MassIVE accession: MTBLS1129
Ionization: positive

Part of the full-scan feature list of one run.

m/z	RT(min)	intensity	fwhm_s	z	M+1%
461.264	8.14	1.4e4	8	1	20
487.279	8.14	1.3e4	7	-	-
666.480	8.14	1.2e4	6	1	36
741.535	8.14	1.2e4	7	-	-
822.526	8.14	9.8e3	8	1	34
261.130	8.14	8.6e3	60	-	-
217.104	8.14	7.0e3	6	-	-
793.556	8.14	6.4e3	5	-	-
678.505	8.14	6.2e3	19	1	37
860.612	8.14	6.0e3	5	1	38
878.579	8.14	6.0e3	8	1	42
711.406	8.14	5.9e3	4	1	40
457.399	8.14	5.7e3	4	1	30
247.244	8.14	5.2e3	2	-	-
463.203	8.14	5.2e3	5	-	-
475.163	8.14	4.6e3	2	-	-
693.444	8.14	4.4e3	5	1	42
766.565	8.15	4.0e4	4	1	29
830.562	8.15	3.0e4	4	1	28
413.266	8.15	2.9e4	9	1	23
509.263	8.15	2.4e4	4	1	21
380.208	8.15	2.3e4	5	1	23
742.535	8.15	1.8e4	5	1	23
780.831	8.15	1.5e4	3	-	-
782.851	8.15	1.4e4	3	-	-
301.076	8.15	1.3e4	12	-	-
858.593	8.15	1.2e4	6	1	37
327.226	8.15	1.1e4	4	1	17
880.579	8.15	1.1e4	4	1	44
184.073	8.15	8.9e3	26	-	-
702.560	8.15	8.9e3	11	-	-
876.569	8.15	8.7e3	8	1	39
818.595	8.15	7.4e3	4	1	30
217.107	8.15	7.2e3	3	-	-
731.526	8.15	6.6e3	3	-	-
721.471	8.15	6.1e3	5	-	-
337.104	8.15	5.9e3	27	1	18
837.675	8.15	5.7e3	3	-	-
900.566	8.15	5.6e3	6	1	48
510.262	8.15	5.2e3	3	-	-
469.231	8.15	4.9e3	3	-	-
283.261	8.15	4.2e3	3	-	-
218.151	8.15	4.1e3	50	-	-
771.498	8.15	3.9e3	8	-	-
437.200	8.15	3.0e4	5	1	18
854.563	8.15	2.3e4	5	1	40
790.559	8.15	1.9e4	5	1	34
740.551	8.15	1.8e4	4	-	-
816.581	8.15	1.6e4	4	1	29
792.582	8.15	1.5e4	4	-	-
764.547	8.15	1.0e4	4	-	-
563.232	8.15	7.0e3	6	-	-
846.522	8.15	5.8e3	6	-	-
441.298	8.15	4.8e3	8	-	-
744.594	8.15	4.6e3	3	-	-
743.537	8.15	4.4e3	4	-	-
872.536	8.15	4.4e3	6	-	-
361.235	8.16	2.2e4	42	1	26
744.569	8.16	4.5e3	8	-	-
859.610	8.16	4.0e3	3	-	-
797.514	8.16	3.8e3	9	-	-
229.139	8.17	5.2e3	2	-	-
670.421	8.17	4.9e3	12	1	25
220.023	8.17	4.4e3	3	-	-
158.154	8.18	3.9e3	61	-	-
701.557	8.19	2.1e4	10	-	-
681.574	8.19	7.8e3	3	-	-
612.436	8.19	1.3e4	4	1	30
365.303	8.20	7.3e3	3	1	23
770.499	8.20	4.8e3	14	-	-
590.451	8.20	6.5e3	5	1	29
651.564	8.21	8.1e3	3	1	41
220.026	8.21	4.9e3	3	-	-
383.204	8.22	1.1e4	24	-	-
351.289	8.22	8.1e3	3	1	22
421.233	8.22	4.2e3	19	-	-
284.295	8.23	3.2e4	4	1	19
451.316	8.23	2.0e4	3	1	21
719.627	8.23	1.3e4	4	1	47
118.066	8.23	8.7e3	10	-	-
199.188	8.24	8.2e3	119	-	-
248.055	8.25	4.0e3	16	-	-
731.539	8.25	6.7e3	11	-	-
794.569	8.26	5.0e3	4	-	-
341.303	8.26	4.7e3	3	-	-
548.376	8.27	8.1e3	6	1	41
445.336	8.27	4.8e3	28	-	-
494.564	8.28	1.1e4	3	1	34
220.026	8.28	4.8e3	2	-	-
415.220	8.29	1.1e4	22	-	-
336.325	8.30	9.9e3	3	1	22
357.137	8.30	8.6e3	73	-	-
354.285	8.30	7.8e3	41	-	-
568.427	8.30	2.2e4	3	1	33
399.250	8.30	4.4e3	21	-	-
319.262	8.31	4.8e3	2	1	21
229.139	8.32	9.1e3	4	-	-
568.566	8.32	3.9e3	4	1	40
428.335	8.33	8.3e3	9	-	-
217.104	8.34	9.2e3	4	-	-
610.576	8.34	5.4e3	4	1	41
516.388	8.34	4.9e3	30	-	-
217.107	8.35	9.4e3	3	-	-
229.142	8.35	8.9e3	8	-	-
393.238	8.35	5.2e3	20	-	-
279.092	8.36	2.8e4	30	1	17
521.883	8.36	5.6e3	5	2	63
519.405	8.36	4.5e3	4	2	69
425.215	8.36	8.5e3	39	-	-
341.304	8.37	1.7e4	3	1	23
312.091	8.37	4.9e3	4	1	22
447.285	8.38	5.4e3	15	-	-
633.150	8.39	9.5e3	3	1	52
371.100	8.39	3.9e3	3	-	-
468.356	8.40	4.8e3	3	1	35
217.107	8.41	8.9e3	3	-	-
820.611	8.43	5.3e3	4	1	42
776.584	8.45	9.2e3	3	1	33
406.264	8.45	7.1e3	17	-	-
229.142	8.45	9.7e3	9	-	-
162.102	8.45	4.5e3	126	-	-
194.153	8.46	1.9e4	127	-	-
229.139	8.46	9.1e3	5	-	-
280.095	8.46	4.7e3	6	-	-
732.555	8.47	3.2e4	5	1	34
685.433	8.47	1.6e4	10	1	41
663.452	8.47	3.7e4	9	-	-
737.515	8.47	7.1e3	4	1	42
607.388	8.47	4.3e3	10	-	-
567.377	8.48	1.9e4	3	1	28
694.489	8.48	4.2e3	3	1	27
688.535	8.48	3.0e4	4	1	34
693.490	8.48	1.3e4	3	1	35
136.021	8.48	4.9e3	169	-	-
708.507	8.49	3.9e4	10	1	41
166.106	8.49	8.4e3	142	-	-
593.395	8.49	8.3e3	3	1	31
428.335	8.49	7.8e3	13	-	-
247.167	8.49	5.8e3	37	-	-
149.082	8.49	5.6e3	51	-	-
649.464	8.50	2.3e4	4	1	32
522.594	8.50	1.6e4	4	1	37
217.104	8.50	1.1e4	26	-	-
261.130	8.50	9.5e3	12	-	-
446.375	8.50	6.2e3	3	-	-
644.507	8.50	3.5e4	4	1	33
284.297	8.51	1.6e4	2	-	-
280.097	8.51	7.5e3	9	1	10
167.994	8.51	5.2e3	2	-	-
220.026	8.51	5.8e3	13	-	-
605.437	8.52	3.4e4	4	1	32
600.482	8.52	2.9e4	4	1	33
584.488	8.52	9.8e3	4	1	35
628.512	8.52	6.0e3	4	1	37
517.386	8.52	3.7e4	4	1	27
556.457	8.52	2.4e4	4	1	30
473.360	8.53	1.6e4	4	1	27
540.461	8.53	1.1e4	4	1	31
512.430	8.53	8.6e3	4	1	30
427.304	8.53	7.6e3	66	-	-
229.139	8.55	9.6e3	6	-	-
550.903	8.56	6.1e3	5	2	51
220.023	8.56	5.9e3	4	1	14
165.113	8.56	4.7e3	42	-	-
548.427	8.56	4.3e3	5	2	69
413.474	8.59	3.1e4	3	1	6
149.023	8.59	1.5e4	5	-	-
429.241	8.60	9.3e3	4	1	25
121.028	8.60	4.8e3	4	-	-
167.032	8.60	4.2e3	5	-	-
220.026	8.61	6.0e3	2	-	-
401.343	8.64	7.6e3	3	1	32
669.422	8.65	4.9e3	3	-	-
234.040	8.66	2.2e4	148	-	-
459.302	8.67	1.1e4	3	1	30
481.284	8.67	5.9e3	3	1	30
504.359	8.67	4.4e3	4	1	35
403.240	8.67	4.8e3	3	-	-
236.073	8.68	5.2e3	4	-	-
248.055	8.68	4.7e3	26	-	-
550.628	8.73	1.0e4	4	1	37
236.070	8.75	4.1e3	4	-	-
321.316	8.76	9.6e3	3	1	28
229.142	8.76	8.6e3	4	-	-
229.139	8.81	7.4e3	8	-	-
577.413	8.82	3.9e3	28	1	24
220.023	8.83	6.6e3	15	-	-
312.326	8.84	1.7e4	4	1	21
248.055	8.86	4.1e3	4	-	-
441.297	8.87	1.2e4	6	1	25
419.315	8.87	6.8e3	6	1	28
560.502	8.91	4.2e3	6	-	-
520.509	8.93	7.2e3	6	-	-
284.297	9.00	2.4e4	2	-	-
209.203	9.00	1.9e4	2	-	-
310.313	9.00	9.7e3	2	-	-
393.214	9.00	8.2e3	1	-	-
316.932	9.00	6.6e3	2	-	-
141.000	9.00	6.6e3	2	-	-
167.993	9.00	6.3e3	1	-	-
212.072	9.00	4.5e3	2	-	-
149.931	9.02	1.7e4	55	-	-
147.931	9.02	1.7e4	57	-	-
229.139	9.02	7.8e3	6	-	-
217.104	9.03	9.7e3	17	-	-
229.142	9.03	7.7e3	8	-	-
236.073	9.03	3.8e3	6	-	-
733.555	9.11	4.5e3	25	1	33
732.552	9.16	1.1e4	24	-	-
270.279	9.18	4.2e3	13	-	-
754.535	9.21	6.2e3	26	1	41
780.549	9.22	8.1e3	47	-	-
229.142	9.22	6.5e3	1	-	-
761.587	9.24	4.0e3	39	-	-
758.567	9.31	1.4e4	38	1	42
220.023	9.35	5.6e3	10	-	-
229.142	9.37	6.9e3	3	-	-
220.026	9.38	4.9e3	3	-	-
229.139	9.43	7.3e3	3	-	-
217.107	9.43	9.3e3	2	-	-
236.073	9.45	3.9e3	10	-	-
429.371	9.46	7.6e3	3	1	28
304.304	9.50	3.9e4	2	-	-
209.203	9.50	2.1e4	2	-	-
332.334	9.50	1.4e4	2	-	-
280.098	9.50	7.4e3	1	-	-
316.934	9.50	6.8e3	3	-	-
310.312	9.50	6.3e3	2	-	-
167.994	9.50	6.1e3	2	-	-
141.001	9.50	6.0e3	1	-	-
220.026	9.51	5.2e3	3	-	-
217.104	9.53	1.1e4	39	-	-
229.139	9.53	7.7e3	5	-	-
236.073	9.54	4.0e3	3	-	-
553.389	9.56	3.0e4	3	1	27
531.407	9.56	1.4e4	3	-	-
236.070	9.58	4.0e3	7	1	18
229.139	9.60	7.8e3	4	-	-
780.545	9.68	4.3e3	4	-	-
429.372	9.74	1.0e4	5	1	32
229.139	9.74	7.5e3	6	-	-
236.070	9.79	4.1e3	3	-	-
808.580	9.82	3.9e3	49	-	-
236.073	9.87	4.5e3	14	-	-
137.107	9.88	4.3e3	139	-	-
738.548	9.93	4.9e3	5	1	46
236.070	9.93	4.4e3	2	-	-
216.919	10.00	2.7e4	2	-	-
332.334	10.00	1.3e4	2	-	-
338.345	10.00	8.7e3	2	-	-
280.099	10.00	8.4e3	2	-	-
310.315	10.00	6.4e3	4	-	-
141.001	10.00	5.9e3	2	-	-
346.256	10.00	4.8e3	2	-	-
167.992	10.00	4.8e3	2	-	-
236.070	10.01	5.3e3	3	-	-
124.201	10.01	3.8e3	96	-	-
229.139	10.01	9.2e3	30	-	-
220.023	10.01	6.0e3	43	-	-
532.384	10.04	8.3e3	27	-	-
217.104	10.05	1.3e4	36	-	-
123.091	10.05	1.3e4	140	-	-
236.070	10.06	5.0e3	10	-	-
109.076	10.08	6.1e3	144	-	-
248.055	10.13	3.9e3	78	-	-
518.492	10.16	3.8e4	4	1	32
532.471	10.16	1.5e4	3	1	31
492.477	10.17	1.1e4	4	1	33
445.367	10.21	1.8e4	3	1	27
429.585	10.21	1.3e4	3	1	21
532.384	10.22	7.7e3	7	-	-
620.436	10.23	5.4e3	13	1	31
125.084	10.25	2.2e4	140	-	-
236.073	10.39	5.4e3	14	-	-
229.139	10.42	8.1e3	10	-	-
220.023	10.48	6.2e3	16	-	-
216.920	10.50	1.8e4	2	-	-
370.356	10.50	9.3e3	4	-	-
310.313	10.50	6.8e3	2	-	-
167.993	10.50	5.3e3	1	-	-
138.102	10.51	8.2e3	141	-	-
150.102	10.51	6.4e3	142	-	-
274.273	10.51	3.9e3	6	-	-
111.091	10.51	1.3e4	111	1	9
97.076	10.53	6.3e3	6	-	-
437.194	10.56	8.2e3	6	1	27
236.073	10.57	9.6e3	3	-	-
149.931	10.58	1.1e4	2	-	-
229.139	10.58	9.3e3	2	-	-
338.340	10.58	4.4e3	8	-	-
118.122	10.58	3.1e4	6	-	-
669.418	10.58	2.5e4	2	1	24
106.059	10.58	2.5e4	1	-	-
361.234	10.58	1.9e4	3	-	-
359.239	10.58	1.4e4	3	-	-
121.966	10.58	1.3e4	2	-	-
713.445	10.58	1.0e4	2	-	-
326.875	10.58	8.5e3	3	1	14
185.114	10.58	8.0e3	4	-	-
301.075	10.58	6.3e3	3	-	-
254.138	10.58	5.9e3	2	-	-
447.902	10.58	5.5e3	2	-	-
441.297	10.58	4.9e3	3	-	-
191.128	10.58	4.6e3	2	-	-
100.112	10.58	4.1e3	64	-	-
337.103	10.58	4.1e3	3	-	-
165.112	10.59	2.6e4	2	-	-
421.208	10.59	1.3e4	2	1	21
148.086	10.59	1.1e4	3	-	-
532.385	10.59	9.2e3	4	-	-
189.114	10.59	8.0e3	3	-	-
218.151	10.59	6.6e3	3	-	-
204.124	10.59	4.6e3	2	-	-
177.112	10.59	4.1e3	15	-	-
305.155	10.59	3.9e4	2	-	-
846.530	10.59	2.5e4	2	-	-
821.517	10.59	1.7e4	2	-	-
163.098	10.59	1.0e4	8	-	-
110.071	10.59	9.1e3	143	-	-
922.558	10.59	7.2e3	1	-	-
213.114	10.59	4.5e3	5	-	-
858.593	10.60	2.7e4	2	1	39
797.518	10.60	1.8e4	2	-	-
432.168	10.60	1.7e4	1	-	-
723.493	10.60	1.6e4	2	-	-
818.592	10.60	1.4e4	2	-	-
810.887	10.60	1.4e4	1	-	-
309.088	10.60	1.3e4	2	-	-
860.613	10.60	1.1e4	2	-	-
721.471	10.60	1.0e4	1	-	-
771.499	10.60	9.9e3	2	-	-
738.525	10.60	8.0e3	2	-	-
749.516	10.60	7.4e3	1	-	-
800.520	10.60	6.3e3	2	-	-
695.459	10.60	5.3e3	2	-	-
742.537	10.60	3.4e4	3	1	27
728.523	10.60	3.2e4	2	1	35
273.914	10.60	2.9e4	1	-	-
474.833	10.60	2.9e4	1	-	-
198.939	10.60	2.7e4	2	-	-
494.809	10.60	2.3e4	2	-	-
844.532	10.60	2.2e4	1	-	-
824.535	10.60	1.8e4	2	-	-
764.546	10.60	1.4e4	2	-	-
257.939	10.60	1.4e4	2	-	-
786.884	10.60	1.4e4	1	-	-
842.517	10.60	1.4e4	1	-	-
362.883	10.60	1.1e4	1	-	-
780.062	10.60	8.8e3	1	-	-
450.733	10.60	7.5e3	2	-	-
722.500	10.60	6.8e3	2	-	-
489.752	10.60	6.8e3	2	-	-
544.340	10.60	5.3e3	1	-	-
866.508	10.60	5.3e3	2	-	-
410.762	10.61	3.8e4	2	2	44
232.927	10.61	3.6e4	2	-	-
476.313	10.61	3.5e4	2	1	28
184.072	10.61	3.4e4	2	-	-
413.785	10.61	3.2e4	2	2	37
770.608	10.61	3.2e4	2	1	35
745.594	10.61	3.2e4	2	-	-
603.534	10.61	3.0e4	2	1	34
391.777	10.61	2.8e4	2	2	61
319.194	10.61	2.6e4	2	-	-
716.520	10.61	2.5e4	3	1	39
343.195	10.61	2.3e4	2	-	-
464.750	10.61	2.2e4	2	2	37
381.741	10.61	2.1e4	2	2	49
575.506	10.61	2.1e4	3	1	41
403.759	10.61	2.0e4	2	-	-
426.318	10.61	2.0e4	2	2	51
502.324	10.61	1.9e4	2	1	33
321.210	10.61	1.9e4	2	-	-
689.559	10.61	1.7e4	2	1	43
763.607	10.61	1.7e4	2	-	-
362.236	10.61	1.6e4	2	-	-
463.741	10.61	1.6e4	2	-	-
605.550	10.61	1.6e4	2	1	43
702.537	10.61	1.5e4	2	-	-
394.748	10.61	1.5e4	2	2	57
384.747	10.61	1.4e4	1	-	-
404.786	10.61	1.4e4	2	2	51
364.258	10.61	1.2e4	2	-	-
490.813	10.61	1.2e4	2	-	-
378.763	10.61	1.2e4	2	-	-
797.623	10.61	1.1e4	2	-	-
361.275	10.61	1.0e4	2	-	-
461.803	10.61	1.0e4	1	-	-
331.845	10.61	1.0e4	1	-	-
270.922	10.61	9.7e3	3	-	-
793.565	10.61	9.7e3	2	-	-
216.950	10.61	9.7e3	2	-	-
422.760	10.61	9.7e3	1	-	-
293.178	10.61	9.1e3	2	-	-
240.965	10.61	9.1e3	2	-	-
736.586	10.61	9.1e3	2	-	-
377.740	10.61	8.8e3	2	-	-
791.053	10.61	8.5e3	1	-	-
404.266	10.61	8.5e3	2	-	-
385.277	10.61	8.3e3	2	-	-
